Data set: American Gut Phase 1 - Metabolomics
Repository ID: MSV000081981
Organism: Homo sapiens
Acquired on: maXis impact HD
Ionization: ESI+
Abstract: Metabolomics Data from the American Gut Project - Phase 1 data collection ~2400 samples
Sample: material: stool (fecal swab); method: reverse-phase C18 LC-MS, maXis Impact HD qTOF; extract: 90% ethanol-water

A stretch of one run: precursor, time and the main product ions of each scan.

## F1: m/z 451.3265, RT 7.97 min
81.0655 3
83.0841 3
89.0581 43
91.0627 4
98.9807 6
109.1082 6
131.0675 3
132.0687 4
132.0852 5
133.0615 4
133.0838 36
134.0892 10
155.0986 6
167.1812 4
171.1350 10
177.1124 13
183.1747 7
190.1178 6
193.1920 6
195.1213 4
219.9810 3
222.9520 3
228.2062 5
255.2269 4
265.1539 8
267.2654 8
268.2686 5
283.1797 5
311.2534 7
311.2947 100
312.2983 12
313.2987 4
440.2936 5
440.3378 3
449.1994 5
449.3903 4

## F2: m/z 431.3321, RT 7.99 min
87.0450 3
89.0576 14
95.0840 6
97.1026 3
98.9819 4
99.1171 4
103.0374 2
109.0962 2
122.0783 2
123.1189 2
133.0846 16
134.0876 2
146.0921 2
151.0951 3
155.8785 3
160.1816 3
165.0716 2
166.0474 3
166.0842 9
171.1362 2
175.0918 2
177.1115 6
194.1074 2
197.0104 2
199.1302 2
227.1901 2
228.1941 2
265.1621 4
268.2731 3
283.2703 2
311.2941 100
312.2965 17
313.2967 2
371.2363 3
429.2830 8
429.7809 9

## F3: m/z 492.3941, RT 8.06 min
97.0960 4
129.0852 6
147.0657 9
155.0122 6
155.1054 6
163.0966 6
177.1149 5
205.1498 11
231.7932 8
270.3102 5
270.3366 7
283.2604 20
306.1617 6
309.8270 7
311.2101 5
311.2512 4
311.2953 100
312.0305 4
312.2108 8
312.2944 34
357.3209 4
391.3136 10
409.0699 5
414.7999 4
490.5016 7

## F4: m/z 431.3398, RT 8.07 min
98.9814 5
107.0822 2
125.1311 3
135.8405 2
137.0879 3
137.1307 6
148.0789 2
151.1447 2
153.0005 2
154.1665 2
165.0897 38
166.0929 7
183.0308 2
191.1022 3
194.9966 4
199.1292 3
205.1243 3
206.1361 3
233.1550 2
283.2622 9
291.2335 3
298.9053 3
311.2496 2
311.2925 100
312.2994 16
313.1931 3
313.2979 7
314.3048 2
409.2910 3
415.3398 2
429.2860 4
429.3977 4

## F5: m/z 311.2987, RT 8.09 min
79.0511 35
85.1053 77
87.9189 44
88.0737 62
96.0849 46
97.0957 42
110.1010 54
111.1141 75
113.0768 44
119.0812 33
125.1290 46
167.1145 69
170.1573 65
175.0901 35
228.2340 44
245.1765 35
256.2578 40
268.3024 44
270.2608 50
270.2809 73
293.1506 38
309.2780 100
309.3185 50

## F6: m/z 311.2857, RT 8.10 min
81.0724 32
83.0843 100
87.0421 33
97.0571 37
97.1006 56
98.1066 36
111.1165 28
125.1013 41
161.0981 32
242.2603 26
270.2812 69
271.2803 27
271.7896 40
309.2784 30
309.3230 44

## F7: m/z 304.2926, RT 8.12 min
80.0481 100
125.0944 41
288.8420 44
293.0670 32

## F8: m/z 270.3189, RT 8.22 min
85.0959 8
97.0987 13
98.0787 9
252.2603 10
254.1042 10
270.3186 100

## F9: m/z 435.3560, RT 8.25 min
98.9832 100
116.9936 10
135.1179 3
140.0105 3
145.1011 2
165.9825 4
180.9776 5
194.9932 3
197.0093 7
202.9866 2
204.1076 3
210.9925 8
213.0059 8
214.9716 3
215.0067 3
216.9960 3
229.9975 4
230.9808 3
267.1137 2
267.1651 3
268.1728 4
269.0821 4
282.1053 7
297.2755 3
298.0897 3
311.2951 30
312.2995 12
317.1968 3
324.1852 3
351.1675 3
365.2065 5
388.2053 4
417.3805 3
433.1463 3
433.2400 3
433.3015 10

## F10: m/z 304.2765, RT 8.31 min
80.0456 100
162.9021 33
167.1860 70
229.2179 34
254.0027 49
302.3052 51

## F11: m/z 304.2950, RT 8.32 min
80.0512 5
93.0699 9
109.1061 7
218.8686 5
255.1303 5
276.0884 5
302.3001 16
304.2972 100

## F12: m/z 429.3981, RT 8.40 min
81.0677 6
107.0849 4
109.0999 100
110.1034 26
127.1099 39
143.0875 3
155.1719 5
159.1162 5
164.0797 5
164.9802 5
165.0775 4
175.1152 4
194.9897 5
198.9902 7
203.1006 5
207.0481 4
232.9957 4
267.2783 14
268.2771 3
317.2942 3
327.1926 4
369.3190 5
393.3656 17
394.6978 4
399.3268 3
411.3730 7
427.2956 16
427.3470 6

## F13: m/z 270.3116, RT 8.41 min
98.9901 9
99.1189 9
186.1298 12
210.0331 7
213.2191 8
227.0403 14
229.1289 9
252.2623 12
270.3150 100

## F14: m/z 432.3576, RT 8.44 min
98.9833 100
107.0840 6
109.1012 13
116.9914 23
127.1145 6
128.1129 7
151.0737 10
163.1154 4
165.0890 10
179.0719 15
180.9873 5
190.0958 5
190.9026 6
191.1059 29
192.1128 9
197.0078 5
198.9931 9
203.0977 4
207.1051 8
213.0000 9
214.9262 6
214.9840 5
215.1754 4
230.9962 6
231.1457 10
247.0147 6
267.0190 5
268.1834 7
294.2210 9
295.2530 5
315.2325 5
404.3523 6
415.3546 6
430.2839 8
430.3925 5
432.3539 44

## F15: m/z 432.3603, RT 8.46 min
98.9833 100
109.0935 7
113.1284 8
116.9922 5
151.0778 13
152.0786 6
157.1205 6
161.0552 7
164.0819 7
166.0874 6
168.0530 7
179.0662 6
189.0811 8
191.1029 12
192.1047 8
195.0057 6
196.9900 8
203.1093 9
213.0072 5
213.0651 8
214.9882 7
215.0247 5
215.1392 4
224.1252 7
228.9962 14
265.1680 8
267.1621 4
292.2001 6
311.2722 6
311.2996 5
400.3263 8
413.3436 9
432.3579 34

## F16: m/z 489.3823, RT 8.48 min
83.0093 3
83.0823 3
89.0605 5
97.0977 2
98.9844 2
122.0660 4
141.1507 3
177.1163 5
205.1066 3
213.0929 2
234.1746 2
239.1472 2
253.2817 3
265.0573 3
293.2784 3
294.1487 3
297.3173 2
309.0656 2
311.2919 100
312.2527 3
312.2983 26
313.3037 2
340.1810 2
431.3634 3
434.9516 2
446.7615 3
468.1608 3
487.3292 14

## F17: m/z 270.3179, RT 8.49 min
85.0928 60
113.0587 55
125.1297 100

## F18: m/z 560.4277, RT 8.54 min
83.0723 2
87.0400 2
101.0996 3
115.0684 3
115.1106 8
117.0905 25
124.0825 2
169.1598 4
173.1636 4
175.0042 2
175.1117 2
175.1341 6
204.1461 2
227.2032 3
233.1703 6
238.2350 4
273.1107 3
291.2152 8
311.2960 8
312.2886 3
365.3297 3
367.2798 2
385.3809 3
407.2971 2
445.3325 2
499.3719 3
502.6835 2
503.4203 2
541.4469 2
543.4701 2
556.6535 2
557.4408 100
558.3741 6
558.4444 37
558.5424 2
558.8430 2

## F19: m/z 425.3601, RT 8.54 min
91.0525 5
111.0453 5
120.0794 8
133.0822 9
201.1318 6
207.1794 5
242.2796 7
274.1411 5
315.2332 5
423.2527 5
423.3123 6
423.7566 5
425.3589 100

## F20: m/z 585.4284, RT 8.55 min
95.0825 4
109.1031 4
111.1176 5
136.1157 4
155.1405 4
161.0572 4
176.1433 5
179.1878 5
227.1976 19
229.1490 4
255.1061 3
255.2470 3
282.2419 4
285.1806 4
295.2350 4
304.1870 4
311.2946 6
345.3581 4
363.1655 3
401.7806 4
439.3059 4
483.3777 5
539.2386 5
546.0530 6
558.0096 3
558.0441 3
563.3412 3
566.5325 4
582.3203 4
582.4073 22
582.4606 4
582.9149 15
583.3395 4
583.4220 13
583.9267 5
585.4335 100

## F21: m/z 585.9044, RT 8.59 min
77.8731 3
87.0500 5
101.0951 4
111.1139 3
117.0880 4
133.0861 8
139.1192 4
153.0406 3
166.1208 4
175.1305 3
177.1106 5
183.1795 5
199.1325 3
199.1658 4
214.1517 3
227.1978 100
228.1991 12
241.9478 4
257.1320 4
261.0662 3
273.1067 4
279.1911 4
287.1802 4
290.9357 3
309.2723 4
345.3125 3
415.2760 3
465.3931 3
525.2809 4
546.5114 3
551.2921 3
559.1467 5
582.3796 3
582.4100 6
582.9162 16
585.8981 12

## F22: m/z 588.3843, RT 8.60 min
87.0423 3
89.0591 10
133.0085 3
135.1225 4
146.0933 4
175.0942 3
177.1161 5
185.1670 4
199.0083 4
199.1700 9
200.8253 3
213.2719 3
215.1327 3
227.1998 100
228.2035 19
255.2160 3
255.2418 4
256.2376 6
263.2632 4
275.2698 3
299.2521 3
308.7063 3
309.2832 6
323.7140 3
349.2454 3
381.2632 4
406.3903 4
529.2965 4
585.4054 9
585.4343 12
585.8997 14
585.9859 4
586.0387 7
586.3755 6
586.4214 13
588.3861 68

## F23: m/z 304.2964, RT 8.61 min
80.0468 10
81.0493 2
119.0483 3
159.0891 4
170.1049 3
234.1443 3
304.2993 100

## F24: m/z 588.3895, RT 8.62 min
87.0431 4
89.0579 4
117.0890 4
124.0783 3
131.0722 6
133.0859 7
155.1039 3
171.1365 6
175.1149 4
177.1274 3
199.1547 3
200.1726 5
221.1314 3
227.1442 3
227.1984 81
228.2029 19
229.2120 3
255.2255 6
283.2662 4
307.2659 4
309.1885 3
310.3077 4
315.2105 3
352.2469 3
405.3702 4
513.4086 3
547.6159 3
556.1714 3
579.7682 3
585.4312 4
585.4753 5
585.9004 14
586.0598 3
586.4092 28
588.3835 100

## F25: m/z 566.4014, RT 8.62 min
85.1014 6
87.0420 6
98.9840 6
123.1232 6
131.0669 7
151.1150 5
170.1521 5
183.1759 6
184.1731 7
215.1690 5
221.1315 5
226.1214 6
227.1994 100
228.2041 22
252.2623 5
255.2213 9
281.2962 8
282.2847 15
283.2639 6
284.2640 6
305.7195 6
307.2346 5
310.3089 11
311.3043 22
312.3232 6
327.3281 6
341.2982 5
369.1800 6
476.2790 7
476.3676 6
499.9363 6
506.3840 6
555.8800 5
563.3388 8
563.3750 8
563.8966 15

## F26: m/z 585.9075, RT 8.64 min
82.1070 5
89.0595 9
95.0811 8
117.0903 8
133.0886 5
171.1154 6
177.1652 6
186.1148 5
199.1694 13
206.1425 7
227.1992 100
228.2054 7
229.2114 7
235.2431 5
255.2302 8
256.2204 6
279.1832 5
284.2658 7
301.6971 8
308.7097 10
309.2816 10
323.2170 5
345.2309 5
345.7271 5
346.3057 6
377.1442 6
403.3751 5
465.4033 5
525.4066 9
582.9128 5
583.4154 7
585.9122 51

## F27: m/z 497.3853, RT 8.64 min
98.9824 39
162.9035 5
175.1286 9
178.1655 5
193.1925 7
216.0850 5
227.1974 8
229.2199 9
267.1748 5
283.1792 7
297.2570 6
306.2805 6
319.3299 8
325.0918 8
361.3419 9
388.1385 7
437.2195 10
438.1936 6
439.3313 7
453.3152 6
461.2990 6
475.4091 5
477.8228 6
481.3825 6
494.5595 28
495.2422 7
495.4518 7
495.5531 10
497.3831 100

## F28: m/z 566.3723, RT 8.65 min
89.0581 5
95.0843 6
133.0865 4
146.1507 4
177.1047 9
191.0927 3
199.1693 12
221.1485 4
221.2156 5
227.2006 100
228.2046 11
255.2389 5
281.2462 7
282.2785 18
282.8831 3
283.2804 5
299.3097 4
309.3219 3
310.3076 8
311.3164 7
359.2908 4
403.2892 3
429.2513 3
484.2310 4
486.5610 4
557.3807 4
563.3343 3
563.8455 3
563.8921 21
564.3987 7
564.6499 3
566.3752 97

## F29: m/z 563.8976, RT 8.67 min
89.0603 11
103.0347 9
117.0707 13
117.0874 30
133.0834 31
137.1276 9
176.1266 13
183.1540 13
183.1722 9
227.2005 100
228.2036 28
269.1561 9
281.2925 15
282.1407 13
282.2867 30
283.2581 9
310.3080 27
311.2961 14
403.3020 10
412.9698 18
415.1493 12
422.7483 15
464.8070 11
509.8064 13
554.1731 12
558.6928 11
559.8450 13
560.3969 13
561.3304 57
562.3449 26
563.9047 50

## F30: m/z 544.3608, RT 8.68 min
85.0989 6
99.0764 5
149.1329 4
162.9033 4
183.1744 4
213.0718 7
214.1541 5
215.1400 7
226.9110 4
227.1967 84
228.2045 10
229.2090 6
255.2324 12
257.2622 4
289.1518 5
302.2126 5
309.1802 4
311.2913 4
312.2210 5
317.1959 4
319.2123 4
344.2341 4
347.3593 5
397.0374 5
415.3246 5
477.2307 5
511.3133 6
541.4042 5
541.5401 6
542.3724 12
542.4072 6
542.8353 5
544.3572 100

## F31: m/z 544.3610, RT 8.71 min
81.0325 6
89.0509 5
117.0874 5
133.0871 4
161.1446 10
166.0923 4
171.1377 7
177.0504 8
183.1712 18
186.1272 7
199.1667 4
213.8267 5
227.1976 38
228.2007 12
255.2373 4
270.0743 3
283.2539 4
291.2306 6
301.2036 5
311.2993 4
333.1819 5
350.8140 4
363.3590 4
400.2799 5
541.3680 7
541.8882 5
542.3207 4
542.3847 12
542.4476 6
542.5421 5
544.3602 100

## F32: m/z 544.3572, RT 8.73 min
81.0273 4
87.0420 9
97.1008 4
101.0952 5
109.0996 8
137.0793 4
175.1284 3
183.1677 4
186.1212 5
199.1636 3
200.0159 4
227.2005 13
228.1995 5
233.1716 3
267.2001 4
295.2159 3
312.2833 4
320.2129 6
419.2458 4
420.4239 5
431.9845 3
447.1853 4
458.2892 4
541.4147 8
542.3909 5
542.8359 4
544.3582 100

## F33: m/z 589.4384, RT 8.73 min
77.0572 8
99.0783 11
115.0727 4
115.1063 18
117.0904 14
133.0867 8
137.1047 6
145.0984 5
147.0771 7
155.0047 5
163.1391 6
166.0840 5
166.1240 5
171.1394 37
172.1383 6
173.1549 22
175.1309 15
177.1606 4
199.1680 86
200.1697 9
203.1608 16
227.1996 100
232.1857 5
233.1647 8
255.2340 38
256.2435 6
261.1620 6
263.1589 5
296.1456 6
310.2835 5
311.2990 9
449.3115 4
465.4123 7
508.1501 6
545.3591 5
587.4122 15

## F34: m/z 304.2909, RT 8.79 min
80.0484 100
85.1028 75
240.8823 35
261.1322 33
274.8352 32
288.0540 30

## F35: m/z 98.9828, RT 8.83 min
98.9815 100
99.0541 5

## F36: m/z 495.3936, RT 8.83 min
83.0910 6
85.0983 5
89.0631 4
98.9827 100
116.9952 7
135.0063 4
169.1794 3
203.1291 3
242.8909 3
265.1515 3
267.1667 10
269.1771 4
281.0504 3
289.8779 3
308.1174 4
327.1997 4
379.3560 3
435.3631 16
436.3572 12
437.3447 5
447.4085 3
457.3493 11
458.3074 3
477.2895 3
480.3920 3
493.2231 4
493.3932 4
493.5533 5

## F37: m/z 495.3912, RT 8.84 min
98.9824 100
99.0255 9
100.9878 11
101.0921 3
116.9925 13
155.0177 9
163.1433 4
173.0279 8
203.1319 10
267.1688 28
286.2338 3
315.2245 3
375.3625 4
415.3287 8
435.1161 4
435.2539 5
435.3070 4
435.3614 36
436.1006 4
436.3567 4
437.3707 3
443.4115 3
453.3337 3
457.3412 9
492.4223 3
493.3060 4
493.3856 3

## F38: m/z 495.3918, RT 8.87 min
87.0424 3
89.0592 3
98.9831 100
116.9921 6
125.1307 3
162.9057 2
247.2361 2
265.9141 3
267.1752 15
268.1254 2
268.1719 3
312.1740 3
312.2934 4
315.2935 3
368.7851 2
435.3525 22
435.7448 3
436.0713 4
436.3689 2
454.3240 2
457.3437 5
458.3373 2
477.2963 3
493.4766 2
493.5427 4

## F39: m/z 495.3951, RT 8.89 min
80.9685 5
85.1020 5
98.9350 4
98.9828 100
109.1037 4
116.9938 8
123.1150 3
155.0154 3
164.1510 3
166.1509 3
171.0107 6
175.1463 4
266.9864 3
267.1720 28
268.1733 3
283.2569 4
285.1861 4
332.7738 3
416.2312 3
434.3416 4
435.2255 3
435.3576 20
436.3679 3
457.2837 3
457.3351 14
461.8827 3
492.3345 5
493.2161 8
493.3941 4
493.5239 3
493.5574 3

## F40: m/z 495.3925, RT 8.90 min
85.1002 6
98.9828 100
116.9932 7
155.0069 3
229.0420 4
267.1700 22
289.1575 3
303.0470 4
407.2991 3
420.2529 6
435.2996 4
435.3631 32
436.3721 5
437.3777 4
445.6843 3
448.3719 4
453.3038 3
457.3511 9
458.3399 3
460.4176 3
492.4341 4
493.2122 6
493.5519 7
495.3922 3
